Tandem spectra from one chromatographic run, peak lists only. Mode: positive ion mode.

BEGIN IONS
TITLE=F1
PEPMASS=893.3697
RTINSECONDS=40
893.3738 57
479.1660 98
478.1696 5
454.1718 6
453.1681 100
END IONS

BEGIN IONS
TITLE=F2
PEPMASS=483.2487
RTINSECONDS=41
483.2508 100
481.7314 1
466.1865 19
465.1855 1
434.1607 4
425.1535 1
415.2118 28
410.1194 1
409.1199 1
388.2008 2
378.0886 1
349.1119 1
332.1320 2
331.1293 1
281.1386 2
135.0796 3
119.0847 11
69.0454 27
END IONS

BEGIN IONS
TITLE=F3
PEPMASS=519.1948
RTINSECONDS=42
519.1974 19
459.1760 6
437.1948 100
END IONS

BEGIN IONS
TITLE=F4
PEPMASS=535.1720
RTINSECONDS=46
535.1641 25
475.1497 11
453.1681 100
437.1924 10
END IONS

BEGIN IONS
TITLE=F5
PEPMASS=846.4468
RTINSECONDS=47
846.4443 13
432.2380 30
415.2111 100
397.2018 3
295.1179 3
281.1385 10
135.0798 3
119.0850 9
END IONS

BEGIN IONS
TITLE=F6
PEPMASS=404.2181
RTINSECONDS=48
404.2211 10
387.1940 100
331.1318 63
275.0680 6
231.0779 4
175.0153 15
END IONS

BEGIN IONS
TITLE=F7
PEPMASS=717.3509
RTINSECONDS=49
717.3574 50
455.1658 2
454.1758 2
453.1673 11
439.1994 92
438.1985 100
437.1939 65
415.2127 4
303.2218 4
303.1410 4
302.2162 4
302.1441 3
301.1451 4
END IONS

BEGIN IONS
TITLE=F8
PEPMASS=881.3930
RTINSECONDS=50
881.3909 24
467.1850 100
453.1691 14
END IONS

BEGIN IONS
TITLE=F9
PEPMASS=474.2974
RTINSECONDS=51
472.7696 3
457.2465 34
456.2841 2
439.2472 57
429.2238 2
415.2126 43
397.2016 13
323.1842 3
305.1801 2
281.1355 5
277.1058 4
263.1268 43
261.1134 31
199.1101 2
177.1257 5
177.0891 2
161.1319 7
135.0803 14
133.0981 3
133.0668 6
129.0553 4
119.0851 69
111.0447 6
88.1114 5
60.0811 4
60.0642 12
59.0625 100
END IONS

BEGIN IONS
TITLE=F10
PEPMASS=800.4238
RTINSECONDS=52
800.4203 42
432.2385 30
415.2115 100
386.2098 35
369.1811 61
313.1224 10
281.1374 6
135.0787 3
119.0850 9
END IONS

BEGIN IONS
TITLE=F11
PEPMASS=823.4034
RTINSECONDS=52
545.1860 3
455.1716 25
454.1718 14
453.1682 27
439.2029 10
438.1967 15
437.1931 100
415.2139 2
409.1650 61
408.1875 11
408.1444 3
407.1837 7
END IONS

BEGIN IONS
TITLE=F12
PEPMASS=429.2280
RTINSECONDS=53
412.2504 10
412.1937 2
411.3187 4
411.2872 12
383.3275 4
369.1855 89
314.1308 6
313.1189 58
309.1690 5
309.1417 16
295.1487 5
281.1342 2
257.0532 16
227.0502 3
175.0164 6
171.1144 2
149.0947 12
147.0632 2
145.0989 3
135.0798 12
133.0988 89
133.0632 10
131.0874 4
119.0838 100
107.0803 4
105.0687 5
93.0704 3
91.0525 3
83.0482 9
79.0562 2
59.0617 16
END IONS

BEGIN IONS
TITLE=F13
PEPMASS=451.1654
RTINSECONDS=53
451.1624 100
434.1769 5
433.1579 8
410.1861 1
395.1030 20
387.1898 6
377.0909 7
369.1861 2
339.0402 2
331.1310 16
321.0339 2
321.0178 1
313.1188 2
275.0704 2
239.0482 1
231.0763 1
181.0258 1
175.0151 4
165.0294 2
147.0191 1
135.0217 1
120.0861 1
119.0845 2
117.0070 1
83.0517 1
END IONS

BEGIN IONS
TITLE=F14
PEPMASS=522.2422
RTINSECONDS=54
522.2418 24
505.2206 18
460.1798 3
449.1500 100
393.0864 41
337.0230 8
279.1601 3
260.9929 5
105.0695 2
END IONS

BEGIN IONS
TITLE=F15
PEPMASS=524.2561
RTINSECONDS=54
524.2556 19
507.2260 9
451.1664 100
433.1561 8
395.1025 17
387.1945 9
377.0900 5
331.1302 10
END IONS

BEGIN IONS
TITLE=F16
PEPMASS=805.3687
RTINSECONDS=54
805.3687 51
437.1941 100
421.2089 3
391.1774 20
END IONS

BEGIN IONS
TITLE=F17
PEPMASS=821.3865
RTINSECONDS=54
821.3846 69
453.1685 57
437.1935 100
423.1544 2
407.1831 85
407.1344 8
END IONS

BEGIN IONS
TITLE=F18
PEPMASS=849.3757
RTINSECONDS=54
849.3705 36
453.1695 13
437.1955 24
435.1604 100
418.2190 2
417.2189 5
416.2170 6
415.2123 3
END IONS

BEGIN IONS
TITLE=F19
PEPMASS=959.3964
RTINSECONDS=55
959.3940 37
545.1853 100
489.1217 28
455.1664 2
453.1718 19
END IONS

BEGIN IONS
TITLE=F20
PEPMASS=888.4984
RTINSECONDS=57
888.4939 81
492.3003 5
474.2857 100
474.1358 2
473.2657 6
473.1377 3
457.2589 13
456.2824 5
453.1802 2
453.1618 3
439.2483 83
432.2380 12
415.2103 16
397.2037 11
323.1856 2
305.1815 2
263.1279 28
261.1112 24
177.1198 2
119.0845 14
END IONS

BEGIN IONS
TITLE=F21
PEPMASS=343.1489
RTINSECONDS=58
327.0047 4
326.2772 8
308.2548 2
302.1442 100
302.0646 6
301.1450 9
301.1259 2
287.0631 11
283.9768 3
283.1426 3
282.9764 7
261.1151 11
260.9594 5
252.0742 2
251.0775 3
240.2398 6
234.0652 6
227.0514 2
175.0020 2
163.0743 64
141.0713 2
105.0318 12
98.9859 4
83.0508 4
END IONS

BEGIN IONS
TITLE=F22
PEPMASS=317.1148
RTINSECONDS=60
317.1154 100
300.2625 17
300.1113 1
299.2589 1
282.2798 1
282.2513 29
281.2482 3
264.2384 3
257.1903 1
256.9632 4
254.2516 2
246.2284 3
236.2424 1
214.9552 1
213.2380 1
194.1599 1
162.1306 1
150.1368 1
147.1124 1
84.0881 1
83.0816 1
69.0695 1
57.0707 1
END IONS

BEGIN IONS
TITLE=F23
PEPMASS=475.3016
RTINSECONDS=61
458.2618 52
457.2690 7
440.2511 100
416.2165 3
398.2054 12
324.1917 3
320.1534 2
306.1831 5
305.1842 3
282.1382 2
264.1298 25
263.1282 23
262.1144 27
261.1097 23
178.1319 3
177.1283 5
175.1107 2
162.1346 8
161.1302 10
158.0979 2
136.0813 3
135.0795 9
134.0653 2
133.0983 3
133.0640 5
129.0538 4
120.0879 27
119.0844 53
113.0595 2
111.0432 6
83.0507 2
59.0623 6
END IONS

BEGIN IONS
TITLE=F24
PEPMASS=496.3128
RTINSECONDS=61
479.4760 10
479.3635 15
478.3221 25
461.3591 5
436.1678 37
435.1588 7
425.3424 6
397.2047 34
283.1777 5
263.1297 24
197.1916 16
186.0795 24
185.0726 39
184.0726 100
125.0034 5
100.1111 19
END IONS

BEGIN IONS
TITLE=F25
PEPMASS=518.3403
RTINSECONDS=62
516.6812 3
501.2856 4
501.2238 2
500.3142 30
415.2144 4
335.2551 2
184.0724 100
124.9986 4
104.1058 14
86.0959 3
END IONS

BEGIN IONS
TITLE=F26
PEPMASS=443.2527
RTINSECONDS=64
443.2560 100
408.2722 1
407.3487 1
398.2085 14
397.1948 3
383.2374 1
380.2214 2
369.1664 1
367.9972 2
360.9752 1
360.9522 3
304.1496 1
301.1418 6
264.1399 1
264.1269 9
263.1254 7
240.1542 1
183.9819 3
164.9901 2
155.0061 1
147.1142 6
135.0779 1
134.0702 1
121.0007 2
120.0915 1
120.0830 2
119.0851 6
107.0789 1
91.0622 1
74.1010 1
59.0632 22
END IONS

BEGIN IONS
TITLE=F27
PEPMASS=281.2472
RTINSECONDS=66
281.2491 30
263.2379 9
253.2607 3
245.2252 6
239.1479 3
207.0890 17
206.0920 9
205.0908 3
198.1241 3
189.1667 3
175.1494 2
155.1416 3
151.0270 100
150.0251 78
149.0222 61
147.0641 3
141.1253 4
135.0774 7
133.0613 3
123.1161 4
121.1004 2
109.0984 4
95.0869 2
81.0686 2
71.0855 3
67.0561 4
57.0716 6
END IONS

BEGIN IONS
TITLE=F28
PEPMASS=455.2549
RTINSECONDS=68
455.2501 100
453.7234 1
446.2609 1
389.9916 1
59.0622 28
END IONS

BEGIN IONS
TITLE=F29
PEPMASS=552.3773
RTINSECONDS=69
552.3779 17
494.3268 100
476.3161 6
184.0730 13
104.1075 2
END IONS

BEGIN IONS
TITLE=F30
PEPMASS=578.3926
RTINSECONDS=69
578.3953 18
566.3265 3
520.3422 100
502.3332 4
184.0730 35
END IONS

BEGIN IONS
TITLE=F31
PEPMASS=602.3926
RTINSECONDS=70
602.3978 19
544.3425 100
526.3332 4
184.0732 27
END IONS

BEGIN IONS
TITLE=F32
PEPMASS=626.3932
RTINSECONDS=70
626.3965 15
568.3423 100
550.3304 7
184.0730 15
END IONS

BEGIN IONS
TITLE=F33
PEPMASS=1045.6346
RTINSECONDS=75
1045.6327 79
568.3408 3
544.3411 28
520.3409 100
184.0724 3
END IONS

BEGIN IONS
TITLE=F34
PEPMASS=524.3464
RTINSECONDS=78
524.3515 100
522.7234 1
522.6942 1
521.3392 1
520.3400 3
506.3465 6
502.3324 1
481.2343 51
463.2193 9
451.1621 3
401.2572 2
383.2577 6
361.2782 5
194.9977 1
188.0835 2
187.0816 3
186.0750 7
185.0767 5
184.0742 7
164.0071 3
145.9976 1
120.9646 2
105.1115 1
104.1059 2
END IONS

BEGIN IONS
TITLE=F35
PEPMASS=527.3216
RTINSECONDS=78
509.2856 27
386.2781 100
385.2727 14
355.2841 4
END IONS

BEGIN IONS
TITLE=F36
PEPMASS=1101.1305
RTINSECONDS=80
1098.1656 2
1098.0699 3
1091.5670 3
1089.6814 3
1088.6624 6
1087.6779 12
1086.6598 6
1067.6162 3
1063.6853 3
591.3412 4
590.3286 8
582.2973 100
569.3461 4
568.3363 10
567.3320 3
566.3596 2
566.3260 12
558.2972 85
544.3441 12
542.3358 3
542.3170 4
523.2264 13
507.2547 3
499.2284 13
END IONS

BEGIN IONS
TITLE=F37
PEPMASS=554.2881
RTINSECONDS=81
550.3258 2
544.3376 10
543.3292 7
542.3183 100
536.2988 2
508.2466 3
507.2520 32
504.1865 2
503.1858 21
496.3438 40
483.2513 35
479.1896 3
413.2700 49
385.2748 5
337.2798 2
184.0724 19
146.9803 3
104.1070 7
END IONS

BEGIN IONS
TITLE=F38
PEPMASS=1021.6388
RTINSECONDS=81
1021.6295 62
544.3392 20
520.3406 100
496.3411 5
END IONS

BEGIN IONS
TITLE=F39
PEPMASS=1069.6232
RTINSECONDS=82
1069.6294 82
568.3401 12
544.3400 100
543.3242 2
542.3232 2
526.3301 2
END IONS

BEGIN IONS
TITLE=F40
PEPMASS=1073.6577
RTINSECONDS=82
1070.1842 5
1064.6254 6
1063.6880 4
1063.6534 8
1062.6746 14
1062.6265 7
1061.6564 100
1039.7159 4
1039.6636 3
1037.6674 3
1015.6874 12
1015.6599 12
811.4960 4
582.2874 4
568.3538 3
567.3234 5
566.3249 23
559.2855 3
558.2891 6
548.3665 9
548.2766 12
547.3519 8
547.3297 2
546.3553 3
546.3394 4
545.3414 7
544.3363 31
543.3212 7
542.3223 62
534.3445 3
520.3389 48
507.2451 5
483.2563 6
483.2319 4
184.0741 3
104.1062 2
END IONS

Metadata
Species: Mus musculus
Strain: C57BL/6
Treatment: control diet
Time: 16 weeks of age
Material: plasma
Data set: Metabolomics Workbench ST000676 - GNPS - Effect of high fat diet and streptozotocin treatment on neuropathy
